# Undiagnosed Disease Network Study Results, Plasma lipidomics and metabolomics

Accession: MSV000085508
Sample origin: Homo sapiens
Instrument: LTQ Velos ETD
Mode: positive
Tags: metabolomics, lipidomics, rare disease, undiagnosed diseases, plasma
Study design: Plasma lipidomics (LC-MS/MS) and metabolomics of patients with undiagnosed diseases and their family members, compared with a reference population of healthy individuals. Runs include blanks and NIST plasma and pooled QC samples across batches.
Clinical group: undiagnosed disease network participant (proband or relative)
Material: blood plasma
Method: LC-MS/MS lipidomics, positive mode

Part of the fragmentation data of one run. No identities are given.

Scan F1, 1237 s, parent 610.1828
TOP (over 50%): [355.0700]
HIGH (15 to 50%): [149.0448 / 221.0844 / 281.0512 / 285.0097 / 299.0616 / 400.9844]
MID (4 to 15%): [147.0655 / 239.0952 / 266.9990 / 344.9771 / 415.0368 / 418.9949]
LOW (up to 4%): [167.0554 / 225.0433 / 326.9663 / 489.0547]

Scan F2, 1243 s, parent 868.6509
TOP (over 50%): [810.5713]
HIGH (15 to 50%): [809.6554]
MID (4 to 15%): [808.6096]
LOW (up to 4%): [464.2712 / 584.3362 / 783.5845 / 819.2318]

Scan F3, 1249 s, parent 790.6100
TOP (over 50%): [184.0733]
HIGH (15 to 50%): [185.0769 / 186.0777]
MID (4 to 15%): [187.0814]
LOW (up to 4%): [124.9998]

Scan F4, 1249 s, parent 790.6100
TOP (over 50%): [183.9866]
HIGH (15 to 50%): [184.9780 / 185.9705]
MID (4 to 15%): [186.9386]

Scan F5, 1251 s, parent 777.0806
TOP (over 50%): [390.3042]
HIGH (15 to 50%): [184.1691 / 387.3621 / 635.5024 / 652.4723]
MID (4 to 15%): [185.0214 / 225.1879 / 237.1042 / 238.2174 / 281.2970 / 283.0275 / 292.3509 / 355.0972 / 357.2563 / 361.4178 / 373.1299 / 416.2978 / 418.4921 / 431.1899 / 503.2579 / 505.1405 / 521.6124 / 587.5947 / 621.2116 / 656.6291 / 729.3844 / 758.6806]
LOW (up to 4%): [207.0610 / 208.0225 / 301.2541 / 388.1075 / 391.0984 / 429.3799 / 717.6140 / 744.0834 / 759.4144]

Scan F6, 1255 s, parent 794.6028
TOP (over 50%): [184.0170]
HIGH (15 to 50%): [653.5275]
MID (4 to 15%): [480.3207 / 554.2999 / 734.4896]

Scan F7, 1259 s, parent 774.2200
TOP (over 50%): [184.0732 / 237.0794]
HIGH (15 to 50%): [281.0511]
MID (4 to 15%): [149.0449 / 163.0604 / 221.0843 / 299.0617 / 311.0979 / 341.0178 / 355.0698 / 359.0284 / 415.0367 / 429.0883 / 503.1071]
LOW (up to 4%): [225.0427 / 475.0029]

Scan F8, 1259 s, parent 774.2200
TOP (over 50%): [237.0948]
HIGH (15 to 50%): [184.0425 / 311.1333 / 429.0856 / 503.0544]
MID (4 to 15%): [207.0577 / 223.0397 / 281.0317 / 355.0954 / 371.0666 / 385.1413 / 725.0880 / 741.2186]
LOW (up to 4%): [519.1300 / 649.6364 / 650.5527 / 731.5703 / 757.1780]

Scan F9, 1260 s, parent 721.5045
TOP (over 50%): [280.2013 / 721.5006]
HIGH (15 to 50%): [184.0386 / 578.5718 / 580.6718 / 596.6505 / 597.5156 / 620.3817 / 661.6118 / 663.6208 / 703.5869]
MID (4 to 15%): [231.0181 / 284.8842 / 335.2261 / 415.0927 / 525.9160 / 547.2955 / 575.5395 / 579.5172 / 594.6819 / 625.9299 / 647.6924 / 668.6520 / 685.6967 / 686.5001 / 704.4229]
LOW (up to 4%): [240.9712 / 303.7616 / 323.2117 / 337.2331 / 404.9709 / 416.2422 / 441.1515 / 452.0202 / 593.2761 / 693.4157]

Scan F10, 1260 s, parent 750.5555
TOP (over 50%): [146.9818 / 184.0733]
HIGH (15 to 50%): [387.2898 / 604.5379 / 626.5195]
MID (4 to 15%): [123.1167 / 185.0763 / 266.2841 / 361.2723 / 364.2583 / 551.3391 / 603.5338 / 625.5176]
LOW (up to 4%): [145.8860 / 196.2182 / 197.0640 / 222.2793 / 286.9921 / 290.9302 / 341.2533 / 370.1645 / 381.0749 / 401.7902 / 672.2190 / 714.6664 / 726.8939]

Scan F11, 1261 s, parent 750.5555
TOP (over 50%): [625.5186 / 626.5135]
HIGH (15 to 50%): [364.2474]
MID (4 to 15%): [184.0915 / 387.3488 / 390.2579 / 603.5181 / 604.5894 / 663.3349 / 732.5567]
LOW (up to 4%): [361.2542 / 392.3040 / 496.3331 / 609.6088]

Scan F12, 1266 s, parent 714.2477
TOP (over 50%): [237.0308]
HIGH (15 to 50%): [311.0514]
MID (4 to 15%): [207.0195 / 355.0082 / 371.0420 / 385.0660 / 445.0281 / 459.0598]
LOW (up to 4%): [223.0087 / 429.0303 / 533.0471 / 607.1282]

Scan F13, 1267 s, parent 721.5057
TOP (over 50%): [184.0732]
HIGH (15 to 50%): [185.0768 / 186.0777]

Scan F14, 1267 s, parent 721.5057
TOP (over 50%): [184.0010]
HIGH (15 to 50%): [185.0070 / 186.1338]
MID (4 to 15%): [479.3861 / 480.3087 / 481.5301 / 580.4799 / 596.5043 / 597.4903]
LOW (up to 4%): [421.2186 / 478.2523 / 575.6330 / 703.6434 / 704.3181]

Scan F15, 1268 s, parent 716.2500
TOP (over 50%): [237.0794]
HIGH (15 to 50%): [238.0800 / 239.0759]
MID (4 to 15%): [311.0975]
LOW (up to 4%): [221.0848 / 312.0988 / 313.0961]

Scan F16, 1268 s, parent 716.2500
TOP (over 50%): [237.0178 / 239.0410]
HIGH (15 to 50%): [238.0132]
MID (4 to 15%): [207.0114 / 223.0861 / 311.0672 / 312.1988 / 313.0667 / 355.1430 / 356.9789 / 371.0692 / 372.0403 / 373.0024 / 387.0701 / 447.0220 / 461.0798]
LOW (up to 4%): [209.0375 / 356.0890 / 385.1034 / 386.0775 / 430.9922 / 445.0842 / 446.0273 / 459.1959 / 460.1476 / 535.0834 / 575.5774 / 609.1432 / 684.2367]

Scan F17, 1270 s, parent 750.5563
TOP (over 50%): [184.0732]
HIGH (15 to 50%): [146.9817 / 185.0767]
MID (4 to 15%): [186.0779 / 361.2746 / 387.2891 / 603.5372 / 604.5399 / 626.5181]
LOW (up to 4%): [125.0000 / 205.0239]

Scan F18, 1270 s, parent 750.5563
TOP (over 50%): [626.4672]
HIGH (15 to 50%): [184.0406 / 364.2463 / 390.2235 / 707.3518]
MID (4 to 15%): [185.0380 / 361.2563 / 387.2130 / 392.1947 / 603.5355 / 604.5226 / 608.7153 / 609.5831 / 625.4379 / 663.3203 / 732.4222]
LOW (up to 4%): [186.0126 / 423.4113 / 466.2715 / 586.9343 / 627.4997 / 652.6167 / 691.2629 / 721.5438 / 739.3550]

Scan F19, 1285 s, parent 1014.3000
TOP (over 50%): [429.0154 / 430.0413 / 503.0708 / 505.0616 / 965.1549]
HIGH (15 to 50%): [267.0424 / 268.9882 / 281.0355 / 341.0337 / 343.0535 / 355.0867 / 357.0463 / 431.1027 / 504.1705 / 978.5140 / 979.2113]
MID (4 to 15%): [270.1865 / 282.1670 / 283.0868 / 285.0873 / 299.1090 / 325.0031 / 342.0740 / 356.1227 / 369.3532 / 371.1691 / 373.1661 / 445.0570 / 447.1902 / 613.7153 / 673.7604 / 683.0219 / 727.3269 / 948.4431 / 949.2626 / 995.8076]

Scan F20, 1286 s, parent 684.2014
TOP (over 50%): [341.0175 / 355.0699 / 359.0285]
HIGH (15 to 50%): [149.0448 / 221.0843 / 225.0428 / 281.0512 / 285.0096 / 400.9843 / 429.0883]
MID (4 to 15%): [147.0656 / 207.0323 / 223.0638 / 239.0950 / 266.9989 / 299.0616 / 418.9948 / 475.0030]
LOW (up to 4%): [167.0554 / 295.1029 / 324.9859 / 415.0367 / 489.0556]

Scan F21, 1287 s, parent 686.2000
TOP (over 50%): [149.0447 / 221.0842 / 341.0174 / 342.0179 / 343.0154 / 355.0696 / 357.0673 / 359.0284 / 361.0257 / 431.0867]
HIGH (15 to 50%): [147.0656 / 222.0846 / 223.0795 / 225.0429 / 239.0949 / 281.0511 / 285.0094 / 299.0613 / 356.0704 / 360.0288 / 402.9828 / 429.0883 / 430.0892]
MID (4 to 15%): [151.0415 / 207.0319 / 226.0428 / 227.0389 / 241.0913 / 266.9991 / 283.0482 / 286.0099 / 287.0067 / 301.0593 / 400.9844 / 401.9854 / 477.0004]

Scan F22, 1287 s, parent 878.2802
TOP (over 50%): [829.1688]
HIGH (15 to 50%): [237.0691]
MID (4 to 15%): [607.1262 / 828.2175]
LOW (up to 4%): [311.1077 / 533.0630]

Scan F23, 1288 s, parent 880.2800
TOP (over 50%): [237.0794]
HIGH (15 to 50%): [238.0799 / 239.0757]
MID (4 to 15%): [163.0606 / 223.0639 / 311.0976]
LOW (up to 4%): [312.0984 / 313.0959]

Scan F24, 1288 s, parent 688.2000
TOP (over 50%): [343.0153 / 357.0673 / 361.0260]
HIGH (15 to 50%): [149.0448 / 151.0416 / 221.0842 / 222.0848 / 223.0803 / 225.0433 / 227.0393 / 283.0483 / 285.0091 / 287.0070 / 341.0180 / 342.0178 / 344.0157 / 345.0134 / 355.0701 / 356.0710 / 358.0673 / 359.0591 / 360.0293 / 362.0263 / 363.0237 / 402.9826 / 431.0865 / 432.0865 / 433.0836]
MID (4 to 15%): [147.0653 / 207.0320 / 226.0429 / 239.0950 / 241.0914 / 268.9958 / 281.0514 / 301.0591]

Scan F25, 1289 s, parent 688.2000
TOP (over 50%): [431.0728 / 433.0406]
HIGH (15 to 50%): [357.0682 / 430.0882 / 432.0571]
MID (4 to 15%): [340.9696 / 342.0756 / 343.0401 / 344.0868 / 345.0295 / 355.1296 / 356.0919 / 358.1001 / 359.0571 / 428.9996]
LOW (up to 4%): [221.2123 / 360.9553 / 447.1474 / 449.1135]

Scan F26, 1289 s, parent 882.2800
TOP (over 50%): [237.0793 / 239.0758]
HIGH (15 to 50%): [238.0799]
MID (4 to 15%): [163.0605 / 240.0768 / 311.0976]
LOW (up to 4%): [207.0692 / 223.0640 / 241.0728 / 312.0973 / 313.0948]

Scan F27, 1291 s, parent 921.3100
TOP (over 50%): [835.5502]
HIGH (15 to 50%): [836.4092 / 861.5339 / 862.5031]
MID (4 to 15%): [415.4565 / 490.3264 / 491.5723 / 679.4579 / 834.5557 / 837.1408 / 860.5865 / 899.2151]
LOW (up to 4%): [306.1768 / 622.1627 / 638.1160 / 643.6021 / 768.6144 / 785.7106 / 789.4642 / 818.6405 / 820.6052 / 902.8988]

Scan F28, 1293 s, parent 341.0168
TOP (over 50%): [324.9276]
MID (4 to 15%): [325.9245 / 326.9621]

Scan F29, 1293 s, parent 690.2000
TOP (over 50%): [223.0809 / 343.0149 / 344.0152 / 345.0128 / 357.0679 / 359.0650 / 361.0264 / 363.0240 / 433.0855]
HIGH (15 to 50%): [149.0446 / 151.0412 / 221.0842 / 222.0835 / 224.0801 / 225.0427 / 227.0401 / 241.0923 / 283.0487 / 287.0065 / 342.0178 / 346.0131 / 347.0102 / 358.0675 / 360.0602 / 362.0269 / 364.0244 / 404.9828 / 432.0852 / 434.0854 / 435.0813]
MID (4 to 15%): [207.0317 / 225.0760 / 226.0460 / 301.0601 / 356.0695 / 431.0849]

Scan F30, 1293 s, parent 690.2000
TOP (over 50%): [433.0576 / 434.0343]
HIGH (15 to 50%): [359.0706 / 431.0900 / 432.0790 / 435.1203]
MID (4 to 15%): [343.0332 / 343.9576 / 345.0728 / 357.0921 / 358.0609 / 360.1494 / 361.1655 / 430.0448]
LOW (up to 4%): [223.1419 / 342.0413 / 346.0563 / 346.9791 / 356.0193 / 363.0634 / 429.1202 / 449.0842]

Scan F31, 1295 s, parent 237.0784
TOP (over 50%): [104.0190 / 219.1529]
HIGH (15 to 50%): [163.1389]
MID (4 to 15%): [89.0150 / 98.0117 / 108.9958 / 145.0091 / 160.0617 / 176.9969 / 179.1418 / 193.0112 / 195.1062 / 209.0965 / 219.8623]
LOW (up to 4%): [121.1032 / 162.0754 / 171.0928 / 200.1788]

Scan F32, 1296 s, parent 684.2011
TOP (over 50%): [341.0176 / 355.0699 / 359.0285]
HIGH (15 to 50%): [149.0448 / 221.0843 / 225.0428 / 281.0512 / 285.0098 / 400.9843 / 429.0883]
MID (4 to 15%): [147.0655 / 207.0323 / 223.0634 / 239.0951 / 266.9986 / 299.0617 / 418.9953 / 475.0030]
LOW (up to 4%): [167.0554 / 295.1034 / 324.9876 / 415.0367 / 489.0552]

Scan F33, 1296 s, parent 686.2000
TOP (over 50%): [149.0448 / 221.0844 / 341.0177 / 343.0155 / 355.0699 / 357.0668 / 359.0284 / 361.0260]
HIGH (15 to 50%): [147.0656 / 207.0318 / 222.0854 / 223.0798 / 225.0427 / 239.0953 / 281.0501 / 285.0095 / 287.0063 / 342.0183 / 356.0704 / 360.0289 / 402.9813 / 429.0882 / 430.0869 / 431.0867]
MID (4 to 15%): [151.0414 / 226.0436 / 227.0390 / 266.9989 / 282.0511 / 283.0485 / 286.0122 / 299.0621 / 301.0583 / 400.9839 / 420.9895 / 477.0056]

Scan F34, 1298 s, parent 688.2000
TOP (over 50%): [343.0149 / 361.0260]
HIGH (15 to 50%): [149.0446 / 151.0418 / 221.0838 / 222.0842 / 223.0804 / 225.0441 / 227.0393 / 287.0058 / 341.0170 / 342.0179 / 344.0154 / 345.0127 / 355.0697 / 356.0704 / 357.0677 / 358.0687 / 359.0510 / 360.0298 / 362.0251 / 363.0236 / 402.9818 / 431.0866 / 433.0832]
MID (4 to 15%): [147.0649 / 207.0307 / 239.0956 / 240.0974 / 281.0529 / 283.0491 / 285.0088 / 299.0617 / 403.9813 / 432.0908 / 479.0036]

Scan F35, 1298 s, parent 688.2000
TOP (over 50%): [431.0384 / 432.0526 / 433.0415]
HIGH (15 to 50%): [357.0622 / 359.0540 / 429.1318 / 430.0622]
MID (4 to 15%): [341.0035 / 342.1198 / 343.0260 / 344.0899 / 345.0650 / 355.0820 / 356.0272 / 358.1239]
LOW (up to 4%): [221.0623 / 223.1227 / 297.1817 / 360.9608 / 362.0268 / 373.1760 / 447.1599 / 448.1669 / 491.1242]

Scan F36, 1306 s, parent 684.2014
TOP (over 50%): [341.0179 / 355.0703 / 359.0288]
HIGH (15 to 50%): [149.0450 / 221.0845 / 225.0430 / 281.0513 / 285.0099 / 400.9849 / 429.0887]
MID (4 to 15%): [147.0657 / 207.0324 / 223.0642 / 239.0952 / 266.9992 / 299.0618 / 418.9943 / 475.0035]
LOW (up to 4%): [167.0556 / 209.0119 / 266.2843 / 295.1028 / 324.9865 / 415.0362 / 489.0547]

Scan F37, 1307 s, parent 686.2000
TOP (over 50%): [221.0843 / 341.0174 / 343.0154 / 355.0697 / 357.0677 / 359.0288 / 361.0258 / 431.0862]
HIGH (15 to 50%): [149.0448 / 222.0847 / 223.0783 / 225.0439 / 227.0390 / 239.0946 / 281.0511 / 285.0096 / 299.0620 / 342.0175 / 356.0704 / 360.0281 / 402.9813 / 429.0886 / 430.0900]
MID (4 to 15%): [147.0652 / 151.0415 / 207.0320 / 226.0423 / 241.0909 / 266.9994 / 282.0499 / 283.0477 / 287.0076 / 300.0626 / 400.9829 / 401.9868 / 477.0002]

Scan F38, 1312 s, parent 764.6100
TOP (over 50%): [183.9836]
HIGH (15 to 50%): [184.9646]
MID (4 to 15%): [185.9842]

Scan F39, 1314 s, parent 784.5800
TOP (over 50%): [725.4607]
HIGH (15 to 50%): [601.4603]
MID (4 to 15%): [724.7161]
LOW (up to 4%): [579.4622]

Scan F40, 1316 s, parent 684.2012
TOP (over 50%): [341.0176 / 355.0699 / 359.0285]
HIGH (15 to 50%): [149.0448 / 221.0843 / 225.0429 / 281.0511 / 285.0097 / 400.9841 / 429.0885]
MID (4 to 15%): [147.0656 / 167.0556 / 207.0322 / 223.0637 / 239.0951 / 266.9991 / 299.0617 / 418.9949 / 475.0027]
LOW (up to 4%): [295.1025 / 324.9859 / 415.0378 / 489.0560]
